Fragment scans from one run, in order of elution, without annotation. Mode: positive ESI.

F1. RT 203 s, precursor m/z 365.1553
high [above 30% of base peak] | 305.1577, 363.1617
low [below 5%] | 365.1559

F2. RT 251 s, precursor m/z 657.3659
high [above 30% of base peak] | 657.3669
low [below 5%] | 657.2602

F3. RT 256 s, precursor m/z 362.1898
high [above 30% of base peak] | 362.1885
mid [5-30%] | 133.0894, 251.0739, 359.6821

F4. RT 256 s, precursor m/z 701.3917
high [above 30% of base peak] | 701.3920
low [below 5%] | 701.3002

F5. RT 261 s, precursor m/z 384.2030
high [above 30% of base peak] | 384.2040
mid [5-30%] | 381.6939

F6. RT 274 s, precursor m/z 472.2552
high [above 30% of base peak] | 472.2549
mid [5-30%] | 447.2315, 469.2512, 469.7447

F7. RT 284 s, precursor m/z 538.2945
high [above 30% of base peak] | 538.2944
mid [5-30%] | 144.0770, 535.2838, 535.7920, 536.2930

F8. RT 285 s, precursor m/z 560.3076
high [above 30% of base peak] | 560.3090
mid [5-30%] | 133.0849, 144.0751, 557.7945

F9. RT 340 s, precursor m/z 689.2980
high [above 30% of base peak] | 689.2974

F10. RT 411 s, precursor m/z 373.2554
high [above 30% of base peak] | 254.2476, 373.2556
mid [5-30%] | 255.2502
low [below 5%] | 268.2640, 298.2762

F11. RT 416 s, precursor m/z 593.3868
high [above 30% of base peak] | 593.3851
mid [5-30%] | 591.3985

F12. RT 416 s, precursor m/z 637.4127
high [above 30% of base peak] | 637.4120

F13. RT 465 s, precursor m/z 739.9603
high [above 30% of base peak] | 121.0662, 133.0857, 144.0758, 166.0889, 177.1095, 188.1041, 233.1896, 277.2143, 363.1790, 407.2044, 451.2261, 495.2597
mid [5-30%] | 124.0778, 165.0910, 210.1137, 221.1375, 275.2398

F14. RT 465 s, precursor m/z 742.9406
high [above 30% of base peak] | 742.9387
mid [5-30%] | 133.0857, 144.0764, 147.0804, 166.0865, 177.1127, 188.1022, 210.1144, 233.1878, 277.2168, 407.1955, 740.4455
low [below 5%] | 149.0986, 165.0873, 221.1380, 451.2276, 452.2297, 739.4130, 739.9564

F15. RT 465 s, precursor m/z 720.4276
high [above 30% of base peak] | 720.4263
mid [5-30%] | 133.0866, 144.0746, 177.1101, 233.1863, 451.2220
low [below 5%] | 102.0654, 121.0642, 165.0883, 166.0885, 188.1003, 191.1075, 234.1913, 277.2162, 282.1767, 304.2012, 363.1767, 407.2035, 495.2553, 701.3936, 717.4141, 717.9259

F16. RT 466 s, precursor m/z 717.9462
high [above 30% of base peak] | 133.0856, 144.0756, 146.0944, 147.0780, 166.0884, 177.1136, 232.1282, 233.1908, 277.2165, 363.1777, 407.2058, 451.2319, 495.2539, 496.2650, 539.2821
mid [5-30%] | 121.0659, 165.0945, 175.1018, 188.0986, 209.1147, 321.2393, 408.2108

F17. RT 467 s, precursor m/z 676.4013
high [above 30% of base peak] | 676.3993
mid [5-30%] | 233.1899, 407.2033
low [below 5%] | 121.0647, 133.0856, 144.0750, 166.0895, 177.1122, 210.1173, 221.1373, 232.1298, 277.2149, 278.2160, 363.1797, 364.1754, 451.2267, 463.2685, 495.2562, 539.2675, 673.3933, 673.9011, 674.3885

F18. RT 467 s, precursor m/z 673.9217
high [above 30% of base peak] | 121.0650, 133.0865, 144.0773, 147.0803, 165.0920, 166.0879, 177.1090, 188.1012, 233.1893, 277.2133, 363.1765, 407.2045, 451.2272, 452.2350, 495.2520
mid [5-30%] | 102.0671, 149.0976, 210.1160, 221.1368, 234.1887, 304.1948, 496.2549

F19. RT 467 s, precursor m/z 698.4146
high [above 30% of base peak] | 698.4130
mid [5-30%] | 133.0840, 177.1109, 233.1889, 277.2183
low [below 5%] | 144.0783, 155.0972, 166.0898, 188.0983, 210.1167, 407.2023, 451.2253, 452.2300, 695.4160, 695.8870, 696.4023

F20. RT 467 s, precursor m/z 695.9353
high [above 30% of base peak] | 121.0650, 133.0872, 144.0781, 147.0792, 165.0909, 166.0881, 177.1110, 232.1297, 233.1880, 277.2163, 407.2077, 451.2320
mid [5-30%] | 131.0672, 188.1037, 210.1135, 243.1233, 452.2374, 495.2518, 613.3515

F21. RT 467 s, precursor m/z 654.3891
high [above 30% of base peak] | 654.3871
mid [5-30%] | 277.2177
low [below 5%] | 121.0655, 133.0866, 144.0756, 166.0893, 177.1126, 188.1049, 210.1139, 221.1398, 233.1900, 234.1906, 238.1220, 287.1399, 363.1809, 407.2031, 451.2312, 452.2335, 495.2563, 651.3827, 651.8783, 652.3785

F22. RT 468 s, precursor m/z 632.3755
high [above 30% of base peak] | 632.3732
mid [5-30%] | 133.0859, 166.0909
low [below 5%] | 121.0657, 144.0759, 147.0793, 165.0883, 177.1115, 188.1022, 221.1356, 233.1886, 277.2140, 287.1444, 363.1754, 407.2027, 408.2051, 451.2328, 452.2319, 495.2526, 629.3649, 629.8653, 630.3693

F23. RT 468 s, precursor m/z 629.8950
high [above 30% of base peak] | 121.0654, 133.0860, 144.0773, 147.0783, 149.0953, 166.0892, 177.1101, 188.1005, 233.1888, 277.2155, 363.1770, 407.2039, 451.2317, 495.2549
mid [5-30%] | 165.0919, 175.0984, 221.1366, 234.1909, 243.1168, 278.2174, 304.1931, 623.3563

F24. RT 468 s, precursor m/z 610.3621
high [above 30% of base peak] | 610.3606
low [below 5%] | 133.0857, 144.0746, 147.0792, 165.0905, 166.0903, 177.1111, 188.0969, 199.0936, 210.1189, 221.1365, 233.1891, 234.2003, 277.2167, 287.1479, 363.1737, 407.2025, 451.2266, 495.2605, 540.2775, 607.3563, 607.8502

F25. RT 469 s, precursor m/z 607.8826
high [above 30% of base peak] | 121.0661, 133.0867, 144.0769, 147.0813, 165.0929, 166.0908, 177.1107, 188.1017, 233.1902, 277.2160, 407.2047, 451.2306, 452.2338, 495.2542
mid [5-30%] | 135.1193, 149.0999, 163.1118, 178.1126, 203.1156, 210.1142, 363.1780, 463.2540

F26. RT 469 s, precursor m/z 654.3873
high [above 30% of base peak] | 654.3879
mid [5-30%] | 133.0858, 166.0882, 451.2295
low [below 5%] | 144.0761, 155.0694, 233.1898, 234.1959, 363.1742, 407.2020, 651.3785

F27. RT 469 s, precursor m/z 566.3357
high [above 30% of base peak] | 566.3351
mid [5-30%] | 121.0661
low [below 5%] | 133.0858, 135.0796, 144.0796, 147.0795, 166.0892, 177.1114, 210.1156, 233.1887, 277.2174, 331.1676, 363.1771, 364.1794, 407.2017, 408.2048, 451.2312, 495.2577, 563.3245, 563.8258, 564.3290, 564.8132

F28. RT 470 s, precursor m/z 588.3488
high [above 30% of base peak] | 588.3478
mid [5-30%] | 144.0762
low [below 5%] | 121.0639, 133.0840, 147.0823, 165.0902, 166.0892, 177.1108, 188.0999, 210.1199, 233.1879, 277.2138, 363.1774, 407.2065, 419.2254, 451.2370, 452.2368, 463.2492, 495.2590, 496.2499, 585.3309, 586.3400

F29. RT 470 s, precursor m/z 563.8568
high [above 30% of base peak] | 121.0657, 133.0862, 144.0770, 165.0928, 166.0908, 177.1146, 233.1881, 277.2135, 363.1747, 407.2007, 408.2042, 451.2305, 495.2554, 496.2540
mid [5-30%] | 135.0789, 188.0998, 199.0905, 221.1356, 234.1950, 271.1519, 353.6862, 539.2878

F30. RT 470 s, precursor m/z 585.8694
high [above 30% of base peak] | 133.0848, 166.0906, 177.1124, 233.1898, 234.1919, 277.2170, 407.2074, 451.2267
mid [5-30%] | 121.0643, 134.0874, 144.0761, 147.0791, 165.0887, 210.1208, 221.1344, 305.1540, 363.1750, 452.2364, 495.2517, 539.2715, 551.3007, 552.8066

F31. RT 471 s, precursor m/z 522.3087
high [above 30% of base peak] | 522.3079
mid [5-30%] | 407.2019, 519.8008
low [below 5%] | 121.0640, 133.0846, 144.0772, 147.0822, 149.0944, 165.0906, 166.0911, 177.1133, 199.0948, 233.1902, 243.1233, 271.1494, 277.2156, 331.1729, 363.1767, 451.2276, 463.2559, 519.3000, 520.3082

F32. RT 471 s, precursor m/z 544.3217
high [above 30% of base peak] | 544.3219
mid [5-30%] | 451.2301
low [below 5%] | 121.0656, 133.0857, 144.0762, 147.0831, 165.0912, 177.1132, 188.1002, 233.1866, 243.1188, 277.2133, 363.1738, 375.1891, 407.2008, 419.2278, 495.2555, 496.2654, 539.2776, 541.3093, 541.8127, 542.3132

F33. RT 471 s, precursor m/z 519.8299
high [above 30% of base peak] | 121.0666, 133.0862, 165.0896, 166.0886, 177.1115, 233.1898, 277.2113, 363.1727, 407.2008, 451.2273, 495.2588
mid [5-30%] | 144.0753, 147.0803, 188.1066, 262.1202, 277.0949, 278.2117, 287.1474, 375.2004, 452.2285, 459.2444, 496.2655

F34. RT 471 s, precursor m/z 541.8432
high [above 30% of base peak] | 121.0654, 133.0858, 144.0730, 147.0800, 165.0894, 166.0915, 177.1140, 188.1069, 233.1872, 277.2147, 363.1828, 407.1989, 419.2284, 451.2335, 495.2555, 539.2744
mid [5-30%] | 135.0826

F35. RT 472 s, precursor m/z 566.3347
high [above 30% of base peak] | 566.3346
mid [5-30%] | 133.0865, 147.0806, 177.1104, 233.1909, 363.1781, 407.2005, 451.2344, 563.3296

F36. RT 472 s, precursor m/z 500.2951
high [above 30% of base peak] | 500.2949
mid [5-30%] | 407.2038, 497.2916, 497.7888
low [below 5%] | 121.0659, 133.0871, 147.0783, 177.1107, 184.0722, 233.1892, 243.1188, 271.1512, 287.1459, 315.1726, 331.1676, 363.1871, 375.2018, 408.2010, 419.2272, 451.2253, 463.2580, 495.2550

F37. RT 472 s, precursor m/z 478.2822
high [above 30% of base peak] | 478.2815
mid [5-30%] | 133.0838, 233.1920, 411.1699, 451.2277, 475.7741
low [below 5%] | 111.0471, 144.0780, 166.0921, 177.1100, 243.1208, 255.1656, 277.2155, 287.1424, 313.2102, 363.1775, 393.1638, 419.2349, 475.2794

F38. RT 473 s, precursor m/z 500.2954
high [above 30% of base peak] | 500.2947
mid [5-30%] | 121.0654, 233.1935, 287.1420, 451.2267, 497.2804
low [below 5%] | 133.0895, 144.0763, 145.0491, 147.0802, 177.1083, 184.0732, 200.1017, 234.1931, 277.2220, 363.1790, 375.1999, 495.2480, 497.7914, 498.2743, 498.3761

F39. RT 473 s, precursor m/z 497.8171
high [above 30% of base peak] | 184.0735, 233.1904
mid [5-30%] | 104.1067, 121.0654, 133.0851, 147.0807, 166.0909, 177.1143, 185.0779, 199.0936, 313.2682, 407.2031, 451.2261, 495.2547

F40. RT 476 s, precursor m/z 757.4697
high [above 30% of base peak] | 757.4668
low [below 5%] | 133.0919

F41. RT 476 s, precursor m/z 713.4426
high [above 30% of base peak] | 713.4437
low [below 5%] | 443.2031

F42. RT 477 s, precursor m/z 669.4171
high [above 30% of base peak] | 669.4179
low [below 5%] | 133.0872

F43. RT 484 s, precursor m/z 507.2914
high [above 30% of base peak] | 429.3179, 507.2915
mid [5-30%] | 430.3217
low [below 5%] | 442.1543, 449.2824

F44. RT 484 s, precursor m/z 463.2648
high [above 30% of base peak] | 463.2657
mid [5-30%] | 385.2919, 386.2931, 401.1695, 405.2607, 419.1884
low [below 5%] | 383.1579

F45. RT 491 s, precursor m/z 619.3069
high [above 30% of base peak] | 619.3081
mid [5-30%] | 499.3554, 617.3578

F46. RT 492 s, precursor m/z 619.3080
high [above 30% of base peak] | 619.3078
mid [5-30%] | 499.3586, 617.3678

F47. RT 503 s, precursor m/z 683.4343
high [above 30% of base peak] | 683.4324

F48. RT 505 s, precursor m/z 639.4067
high [above 30% of base peak] | 639.4073
mid [5-30%] | 553.3035

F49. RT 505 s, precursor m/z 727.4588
high [above 30% of base peak] | 727.4590
low [below 5%] | 133.0877

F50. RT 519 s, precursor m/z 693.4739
high [above 30% of base peak] | 693.4724

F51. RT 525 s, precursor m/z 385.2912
high [above 30% of base peak] | 385.2909
mid [5-30%] | 297.2757, 324.3236, 383.1811

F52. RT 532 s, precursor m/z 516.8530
high [above 30% of base peak] | 133.0870, 144.0752, 166.0942, 177.1106, 289.1618, 377.2165, 413.2805

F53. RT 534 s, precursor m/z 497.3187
high [above 30% of base peak] | 497.3170
mid [5-30%] | 133.0868, 144.0764, 177.1108, 333.1856, 377.2108, 413.2801, 419.2270, 427.2079

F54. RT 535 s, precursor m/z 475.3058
high [above 30% of base peak] | 475.3060
mid [5-30%] | 133.0826, 282.2750, 333.1850, 357.2103, 377.2137, 472.2909, 473.3464

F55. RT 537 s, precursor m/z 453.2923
high [above 30% of base peak] | 453.2935
mid [5-30%] | 133.0861, 177.1089, 289.1693

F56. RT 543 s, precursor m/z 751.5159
high [above 30% of base peak] | 751.5134

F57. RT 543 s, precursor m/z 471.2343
high [above 30% of base peak] | 142.9389, 471.2343
mid [5-30%] | 391.2772

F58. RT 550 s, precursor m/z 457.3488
high [above 30% of base peak] | 457.3483
mid [5-30%] | 337.3152, 339.3215, 340.3268

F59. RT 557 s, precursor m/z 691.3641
high [above 30% of base peak] | 691.3661
mid [5-30%] | 571.4155

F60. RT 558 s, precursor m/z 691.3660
high [above 30% of base peak] | 691.3657
low [below 5%] | 571.4164, 572.4196

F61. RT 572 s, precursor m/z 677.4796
high [above 30% of base peak] | 677.4802

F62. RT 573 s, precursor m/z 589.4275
high [above 30% of base peak] | 589.4276
low [below 5%] | 411.3615

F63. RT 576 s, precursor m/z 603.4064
high [above 30% of base peak] | 603.4062
mid [5-30%] | 545.3983
low [below 5%] | 546.3947

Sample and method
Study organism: Homo sapiens
Acquired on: maXis
Preparation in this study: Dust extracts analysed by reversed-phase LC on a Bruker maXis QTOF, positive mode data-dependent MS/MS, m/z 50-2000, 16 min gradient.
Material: child mattress dust
Health: no asthma
Study: Mattress Dust
Accession: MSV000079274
